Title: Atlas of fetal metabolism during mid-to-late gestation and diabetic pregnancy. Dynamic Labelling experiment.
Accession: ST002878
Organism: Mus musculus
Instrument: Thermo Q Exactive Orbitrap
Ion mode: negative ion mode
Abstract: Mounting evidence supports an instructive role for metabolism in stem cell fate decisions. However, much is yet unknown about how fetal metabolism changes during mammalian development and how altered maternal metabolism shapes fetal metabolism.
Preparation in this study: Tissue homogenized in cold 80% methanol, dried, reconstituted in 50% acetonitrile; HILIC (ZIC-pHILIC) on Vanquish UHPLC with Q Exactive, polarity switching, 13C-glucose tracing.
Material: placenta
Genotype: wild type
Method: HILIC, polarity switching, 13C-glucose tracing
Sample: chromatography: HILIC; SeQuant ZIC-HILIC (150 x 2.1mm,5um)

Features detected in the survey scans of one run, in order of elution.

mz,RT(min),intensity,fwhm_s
159.0649,7.03,1.2e5,31
385.0879,7.03,1.1e5,28
637.1925,7.03,9.0e4,18
382.0469,7.03,8.6e4,15
148.0318,7.03,6.4e4,25
376.1349,7.03,6.2e4,18
507.1479,7.03,5.1e4,28
233.0657,7.03,3.8e4,41
554.1562,7.03,3.4e4,15
124.0194,7.08,1.9e5,15
555.1519,7.08,1.1e5,12
95.0124,7.08,1.1e5,34
299.1004,7.08,1.1e5,24
310.0901,7.08,1.0e5,15
124.9995,7.08,8.4e4,24
300.0843,7.08,7.0e4,18
167.0100,7.08,7.0e4,15
272.0438,7.08,5.4e4,22
318.0754,7.08,4.0e4,25
96.0077,7.08,3.5e4,82
343.0805,7.13,1.6e5,12
756.1530,7.13,1.5e5,18
131.0334,7.13,1.5e5,40
881.1660,7.13,1.5e5,18
81.9515,7.13,1.4e5,15
163.9984,7.13,1.1e5,15
254.0331,7.13,9.5e4,15
603.1233,7.13,5.2e4,15
585.1228,7.13,5.0e4,22
883.1620,7.13,3.9e4,12
505.1045,7.18,2.2e5,18
123.9904,7.18,2.1e5,18
124.0231,7.18,2.1e5,18
880.1484,7.18,1.6e5,18
313.1339,7.18,1.5e5,15
123.9855,7.18,1.3e5,18
755.1330,7.18,1.3e5,18
380.0898,7.18,7.9e4,18
93.9711,7.18,5.8e4,12
646.0470,7.18,3.6e4,22
569.1569,7.18,3.3e4,31
368.0961,7.23,2.2e5,12
310.1246,7.23,1.7e5,24
276.0842,7.23,1.3e5,12
112.9867,7.23,1.3e5,12
395.0782,7.23,1.3e5,12
423.0936,7.23,1.2e5,12
234.9905,7.23,8.5e4,16
72.9917,7.23,8.3e4,18
169.0063,7.23,6.8e4,18
636.1734,7.23,5.5e4,15
294.0211,7.23,5.0e4,15
253.0555,7.28,1.9e5,12
125.0342,7.28,1.7e5,22
253.0012,7.28,1.5e5,12
109.0394,7.28,1.3e5,31
201.0198,7.28,1.3e5,12
146.0574,7.28,1.1e5,22
96.9760,7.28,1.0e5,1317
421.0781,7.28,9.1e4,16
319.0467,7.28,6.8e4,15
107.0236,7.28,5.2e4,19
441.0495,7.28,3.9e4,12
159.0285,7.33,1.9e5,13
154.9458,7.33,1.8e5,16
114.0182,7.33,1.8e5,22
521.0313,7.33,1.8e5,25
395.0624,7.33,1.6e5,10
365.1339,7.33,1.3e5,19
278.9976,7.33,1.2e5,19
393.0467,7.33,1.2e5,13
286.9770,7.33,1.0e5,28
272.9990,7.33,1.0e5,28
356.9745,7.33,1.0e5,19
568.1536,7.33,9.8e4,31
398.0973,7.33,9.3e4,10
396.0173,7.33,8.8e4,22
771.0610,7.33,6.8e4,22
101.0706,7.33,6.6e4,25
521.1280,7.33,6.4e4,13
309.1079,7.33,5.2e4,19
443.1392,7.33,5.1e4,22
97.0393,7.33,2.6e4,19
273.0068,7.39,2.2e5,13
245.0115,7.39,2.2e5,13
292.0578,7.39,2.1e5,16
693.1166,7.39,1.6e5,10
275.0223,7.39,1.2e5,13
385.0611,7.39,1.1e5,25
188.1027,7.39,9.4e4,25
256.0582,7.39,7.4e4,22
298.0277,7.39,6.2e4,13
474.1081,7.39,3.2e4,19
136.9899,7.39,2.8e4,45
84.0077,7.39,2.0e4,22
382.1206,7.44,1.7e5,13
259.0564,7.44,9.1e4,16
145.0967,7.44,8.8e4,19
424.0317,7.44,8.7e4,16
145.0664,7.44,7.5e4,13
665.1158,7.44,6.6e4,31
356.1487,7.44,5.2e4,19
471.0872,7.44,4.0e4,22
187.0599,7.44,3.8e4,41
187.1074,7.44,3.6e4,13
126.9035,7.44,2.1e4,22
73.5678,7.49,2.0e5,16
433.0554,7.49,1.8e5,13
333.0579,7.49,1.7e5,19
594.1800,7.49,1.7e5,9
411.0733,7.49,9.6e4,16
313.1124,7.49,9.0e4,13
562.0340,7.49,6.2e4,19
73.5668,7.49,5.5e4,22
282.0379,7.49,5.1e4,22
73.6792,7.49,4.0e4,22
408.0102,7.49,3.9e4,19
210.0326,7.49,3.1e4,19
281.2483,7.49,2.0e4,16
462.0907,7.55,2.2e5,13
121.0393,7.55,2.2e5,35
499.1162,7.55,1.5e5,13
286.0380,7.55,1.3e5,28
219.0692,7.55,5.2e4,25
988.2018,7.55,4.5e4,13
82.0284,7.55,4.1e4,54
108.9950,7.55,3.6e4,25
144.0764,7.55,3.3e4,13
136.0059,7.60,1.8e5,32
616.1762,7.60,1.7e5,13
601.1279,7.60,1.5e5,28
528.1356,7.60,1.5e5,16
341.1075,7.60,1.4e5,22
633.1419,7.60,1.3e5,25
71.5148,7.60,1.1e5,32
170.0191,7.60,8.6e4,32
578.1433,7.60,8.2e4,9
657.1781,7.60,7.0e4,25
167.0160,7.60,6.8e4,32
237.0066,7.60,6.6e4,13
123.9006,7.60,6.5e4,182
137.9852,7.60,6.4e4,32
218.0094,7.60,6.2e4,22
346.0749,7.60,6.1e4,32
715.1342,7.60,5.8e4,19
520.1498,7.60,5.5e4,12
314.0616,7.60,5.4e4,22
302.0535,7.60,5.2e4,25
464.1061,7.60,4.9e4,19
155.0335,7.60,4.8e4,22
312.0552,7.60,4.6e4,22
512.1407,7.60,4.2e4,19
81.0233,7.60,3.4e4,25
77.9682,7.60,3.3e4,1075
138.0215,7.60,3.0e4,15
471.1034,7.65,2.0e5,16
217.0818,7.65,1.6e5,28
390.0327,7.65,1.4e5,32
187.9985,7.65,1.1e5,22
639.1404,7.65,9.7e4,16
683.1807,7.65,6.1e4,25
542.1136,7.65,4.7e4,32
496.0961,7.65,4.3e4,22
226.0323,7.65,3.9e4,13
183.9663,7.65,3.1e4,19
377.0005,7.70,1.7e5,13
170.0445,7.70,1.3e5,22
145.0493,7.70,1.3e5,35
497.1462,7.70,1.1e5,32
99.0437,7.70,7.5e4,28
236.0296,7.70,6.5e4,22
313.0030,7.70,6.4e4,89
343.1236,7.70,4.7e4,29
701.1998,7.70,4.0e4,19
389.0363,7.70,3.7e4,25
274.1037,7.70,3.1e4,19
199.0711,7.70,3.0e4,19
632.2028,7.70,2.8e4,12
286.0240,7.70,2.4e4,22
146.0379,7.76,2.2e5,13
539.1475,7.76,2.2e5,19
321.1293,7.76,1.7e5,32
468.0093,7.76,1.7e5,19
144.0652,7.76,1.7e5,28
146.0491,7.76,1.7e5,19
383.0822,7.76,1.5e5,13
264.1082,7.76,1.3e5,25
335.0739,7.76,1.2e5,13
971.1483,7.76,1.1e5,25
396.1132,7.76,9.9e4,57
477.0753,7.76,8.3e4,13
418.1013,7.76,7.9e4,13
194.9046,7.76,6.7e4,16
152.0007,7.76,5.7e4,32
268.0125,7.76,5.3e4,28
265.1469,7.76,5.3e4,25
173.0553,7.76,5.0e4,25
303.0318,7.76,4.9e4,19
268.0492,7.76,3.2e4,25
126.0546,7.76,2.7e4,35
280.0194,7.81,2.2e5,13
441.0974,7.81,1.9e5,10
204.0502,7.81,1.9e5,13
147.0417,7.81,1.9e5,13
493.1266,7.81,1.6e5,13
293.0979,7.81,1.5e5,22
337.0617,7.81,1.3e5,13
523.0956,7.81,1.3e5,22
364.0361,7.81,1.0e5,22
281.9835,7.81,9.8e4,10
469.0877,7.81,9.6e4,22
200.0551,7.81,9.3e4,25
595.1642,7.81,9.2e4,13
357.1324,7.81,9.1e4,13
184.0004,7.81,6.9e4,25
506.0424,7.81,6.2e4,16
461.1140,7.81,5.2e4,16
100.0390,7.81,5.1e4,22
332.0782,7.81,4.9e4,19
561.1295,7.81,4.8e4,13
467.0131,7.81,4.6e4,25
634.1443,7.81,4.6e4,13
428.0656,7.81,4.6e4,25
474.0293,7.81,4.1e4,25
156.0653,7.81,3.3e4,38
291.0648,7.81,3.3e4,22
295.0924,7.81,3.2e4,19
610.1745,7.81,3.2e4,22
245.0326,7.81,2.6e4,16
453.0969,7.86,1.6e5,16
222.9769,7.86,1.2e5,16
219.0497,7.86,9.8e4,28
618.1497,7.86,9.0e4,25
628.1743,7.86,8.6e4,35
524.1030,7.86,7.6e4,16
322.0718,7.86,7.6e4,25
348.0215,7.86,5.9e4,13
150.0329,7.86,5.8e4,16
344.9669,7.86,5.8e4,19
244.9586,7.86,5.3e4,19
625.1640,7.86,4.9e4,25
250.0923,7.86,4.8e4,19
326.9057,7.86,4.1e4,19
132.8664,7.86,3.0e4,28
501.1138,7.86,2.2e4,16
215.0448,7.86,1.7e4,19
247.0925,7.92,2.1e5,25
131.0335,7.92,2.1e5,29
294.9922,7.92,8.3e4,51
390.9800,7.92,8.2e4,32
533.1339,7.92,3.4e4,28
336.0591,7.92,3.4e4,19
469.1244,7.97,2.2e5,16
213.0157,7.97,1.2e5,22
397.1133,7.97,1.2e5,10
132.0348,7.97,1.1e5,13
177.0390,7.97,6.6e4,29
140.0104,7.97,5.5e4,19
152.9943,7.97,5.0e4,29
410.0973,7.97,5.0e4,41
304.0778,7.97,3.9e4,16
427.0521,7.97,3.3e4,13
127.9975,7.97,2.7e4,47
172.0604,7.97,2.3e4,13
383.1184,7.97,2.1e4,22
176.9344,7.97,2.0e4,19
315.0948,8.02,1.6e5,22
139.0499,8.02,1.5e5,16
71.0124,8.02,1.3e5,25
474.1446,8.02,1.1e5,22
203.0484,8.02,9.5e4,16
133.0260,8.02,8.9e4,22
125.0706,8.02,8.2e4,16
142.0496,8.02,8.2e4,32
201.0503,8.02,7.0e4,16
323.1086,8.02,5.8e4,94
409.0414,8.02,5.7e4,19
391.0319,8.02,4.7e4,57
195.0051,8.02,4.7e4,19
217.0149,8.02,4.1e4,22
96.9915,8.02,2.9e4,22
84.0077,8.02,1.9e4,80
195.0400,8.08,1.9e5,22
169.0604,8.08,1.9e5,16
213.0505,8.08,1.6e5,16
260.0224,8.08,1.5e5,13
174.0320,8.08,1.5e5,22
266.0039,8.08,1.3e5,13
250.0486,8.08,1.3e5,16
329.1110,8.08,1.1e5,16
488.1607,8.08,8.7e4,13
372.9693,8.08,8.5e4,35
304.1141,8.08,8.1e4,26
175.0365,8.08,7.7e4,22
382.0989,8.08,7.1e4,13
229.0278,8.08,6.5e4,16
323.0463,8.08,6.5e4,13
423.0284,8.08,6.2e4,32
283.1039,8.08,6.0e4,22
157.0603,8.08,5.4e4,57
526.1510,8.08,4.8e4,22
186.0499,8.08,4.8e4,16
317.0382,8.08,4.7e4,13
244.0216,8.08,4.0e4,13
353.0587,8.08,3.9e4,19
301.9648,8.08,3.8e4,25
439.0648,8.08,3.6e4,22
269.0205,8.08,3.6e4,9
169.0299,8.08,3.5e4,25
216.1342,8.08,3.2e4,13
336.1295,8.08,2.5e4,16
484.1267,8.08,2.1e4,19
128.0703,8.08,2.1e4,32
103.9975,8.08,1.6e4,35
194.9046,8.13,1.1e5,13
351.0925,8.13,1.0e5,16
95.9603,8.13,8.3e4,25
221.0655,8.13,6.6e4,25
316.1137,8.13,6.3e4,22
251.0775,8.13,3.5e4,19
608.1691,8.13,3.1e4,12
226.0474,8.13,2.9e4,19
176.0550,8.13,2.9e4,22
348.0382,8.13,2.7e4,22
98.9725,8.13,2.4e4,19
242.0425,8.13,2.3e4,13
154.0261,8.13,2.0e4,19
168.0417,8.18,1.4e5,32
152.0104,8.18,1.1e5,28
280.0349,8.18,5.9e4,15
428.0554,8.18,5.7e4,28
162.0216,8.18,5.0e4,22
443.1391,8.18,3.8e4,74
148.0426,8.18,3.8e4,22
206.0117,8.18,2.9e4,19
162.0393,8.18,2.5e4,25
96.9649,8.18,2.5e4,19
243.0475,8.18,2.3e4,12
180.9507,8.18,2.1e4,19
171.0761,8.18,1.4e4,13
337.0771,8.23,1.9e5,15
308.0978,8.23,1.3e5,25
329.0592,8.23,1.1e5,22
150.9932,8.23,7.6e4,9
480.1817,8.23,7.5e4,22
192.9881,8.23,5.3e4,25
343.1161,8.23,4.6e4,22
284.0378,8.23,4.1e4,22
306.0489,8.23,3.5e4,19
86.0233,8.23,3.3e4,70
118.9501,8.23,3.1e4,19
489.1430,8.23,2.9e4,19
228.0631,8.23,2.2e4,12
136.9607,8.23,1.8e4,16
205.1586,8.23,1.6e4,22
115.0490,8.28,1.5e5,28
326.0248,8.28,1.3e5,12
345.0361,8.28,6.1e4,12
309.0307,8.28,6.0e4,19
194.0035,8.28,5.5e4,15
196.0215,8.28,5.0e4,19
303.0226,8.28,4.9e4,22
169.9848,8.28,4.7e4,15
84.0441,8.28,4.4e4,28
146.0267,8.28,3.7e4,28
346.0384,8.28,3.2e4,22
269.0883,8.28,3.0e4,22
349.1193,8.28,2.0e4,15
186.1122,8.28,1.9e4,22
326.1095,8.28,1.8e4,12
234.0608,8.28,1.8e4,16
122.0233,8.33,1.2e5,22
185.0555,8.33,5.1e4,48
659.1121,8.33,4.3e4,16
193.0268,8.33,4.2e4,28
348.1400,8.33,3.9e4,15
268.0852,8.33,3.8e4,19
215.0661,8.33,2.5e4,64
78.9654,8.33,2.5e4,48
192.0125,8.33,2.4e4,25
105.9345,8.33,1.5e4,12
509.0800,8.39,2.2e5,16
211.0001,8.39,1.7e5,25
172.9566,8.39,1.3e5,51
670.1641,8.39,1.2e5,13
203.0661,8.39,1.2e5,19
416.0252,8.39,9.9e4,19
154.9460,8.39,9.2e4,51
166.0132,8.39,8.2e4,22
198.9530,8.39,8.1e4,41
295.0190,8.39,8.0e4,9
258.9202,8.39,7.3e4,22
426.1604,8.39,6.2e4,22
296.0371,8.39,5.6e4,19
296.0853,8.39,5.5e4,13
975.2047,8.39,4.7e4,10
243.0976,8.39,4.3e4,19
571.0805,8.39,4.1e4,13
157.0129,8.39,3.8e4,29
211.9986,8.39,3.0e4,19
